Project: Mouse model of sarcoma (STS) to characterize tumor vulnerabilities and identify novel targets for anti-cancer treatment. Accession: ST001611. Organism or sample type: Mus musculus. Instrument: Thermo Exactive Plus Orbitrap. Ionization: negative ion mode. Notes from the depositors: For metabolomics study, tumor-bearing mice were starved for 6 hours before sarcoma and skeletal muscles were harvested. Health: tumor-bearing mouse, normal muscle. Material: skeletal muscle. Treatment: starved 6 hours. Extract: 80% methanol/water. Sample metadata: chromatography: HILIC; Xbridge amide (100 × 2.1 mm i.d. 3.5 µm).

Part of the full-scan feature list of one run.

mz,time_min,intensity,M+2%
163.061,7.47,6.1e4,-
173.093,7.47,5.7e4,-
180.034,7.47,4.1e4,-
240.099,7.47,4.1e4,-
168.067,7.47,3.4e4,-
292.544,7.47,2.8e4,-
344.147,7.47,2.6e4,-
129.056,7.47,2.6e4,-
159.066,7.47,2.0e4,-
258.171,7.47,1.8e4,-
360.098,7.47,1.7e4,-
189.077,7.47,1.5e4,-
283.104,7.47,1.5e4,-
272.150,7.47,1.3e4,-
252.066,7.49,2.6e5,-
359.120,7.49,2.5e5,-
135.030,7.49,2.3e5,-
366.109,7.49,1.5e5,-
321.068,7.49,1.5e5,12
149.046,7.49,1.4e5,-
187.109,7.49,1.4e5,-
261.047,7.49,1.3e5,14
220.996,7.49,1.2e5,-
229.003,7.49,1.0e5,-
125.024,7.49,7.6e4,-
202.072,7.49,7.3e4,-
244.130,7.49,6.7e4,-
116.928,7.49,6.4e4,-
155.010,7.49,6.0e4,-
225.062,7.49,5.8e4,-
364.092,7.49,5.5e4,-
166.018,7.49,5.1e4,-
259.130,7.49,4.9e4,-
115.040,7.49,4.2e4,-
150.042,7.49,4.2e4,-
425.111,7.49,4.0e4,-
293.045,7.49,3.6e4,-
283.029,7.49,3.5e4,-
205.065,7.49,3.4e4,-
253.057,7.49,3.0e4,-
547.168,7.49,2.9e4,-
173.003,7.49,2.8e4,-
112.017,7.49,2.6e4,-
173.046,7.49,2.5e4,-
231.036,7.49,2.5e4,-
171.066,7.49,2.3e4,-
278.082,7.49,2.3e4,-
189.088,7.49,2.2e4,-
187.061,7.49,2.1e4,-
377.100,7.49,2.1e4,-
368.124,7.49,2.0e4,-
204.051,7.49,1.9e4,-
111.009,7.49,1.9e4,-
760.036,7.49,1.5e4,-
142.051,7.49,1.4e4,-
151.026,7.49,1.3e4,-
243.135,7.49,1.2e4,-
237.993,7.49,1.2e4,-
243.099,7.49,1.0e4,-
156.991,7.51,2.5e5,9
203.104,7.51,2.0e5,-
291.049,7.51,1.5e5,-
202.987,7.51,1.2e5,-
103.040,7.51,1.2e5,-
166.984,7.51,8.2e4,-
356.060,7.51,7.7e4,-
403.556,7.51,7.3e4,-
236.078,7.51,5.9e4,-
153.017,7.51,5.0e4,-
277.033,7.51,4.5e4,-
219.099,7.51,4.3e4,-
337.078,7.51,3.9e4,-
538.215,7.51,3.9e4,-
145.014,7.51,3.9e4,-
299.162,7.51,3.7e4,-
196.002,7.51,3.6e4,-
306.156,7.51,3.4e4,-
234.976,7.51,3.2e4,-
144.067,7.51,3.1e4,-
145.051,7.51,2.8e4,-
277.025,7.51,2.8e4,-
171.103,7.51,2.4e4,-
177.040,7.51,2.4e4,-
337.046,7.51,2.4e4,-
123.902,7.51,2.4e4,-
155.046,7.51,2.3e4,-
267.146,7.51,2.2e4,-
246.017,7.51,2.0e4,-
267.110,7.51,2.0e4,-
277.050,7.51,1.9e4,-
125.001,7.51,1.9e4,-
170.046,7.51,1.8e4,-
247.014,7.51,1.7e4,-
162.956,7.51,1.6e4,-
333.025,7.51,1.6e4,-
202.083,7.51,1.5e4,-
416.143,7.51,1.5e4,-
189.041,7.51,1.4e4,-
227.104,7.51,1.3e4,-
192.103,7.51,1.3e4,-
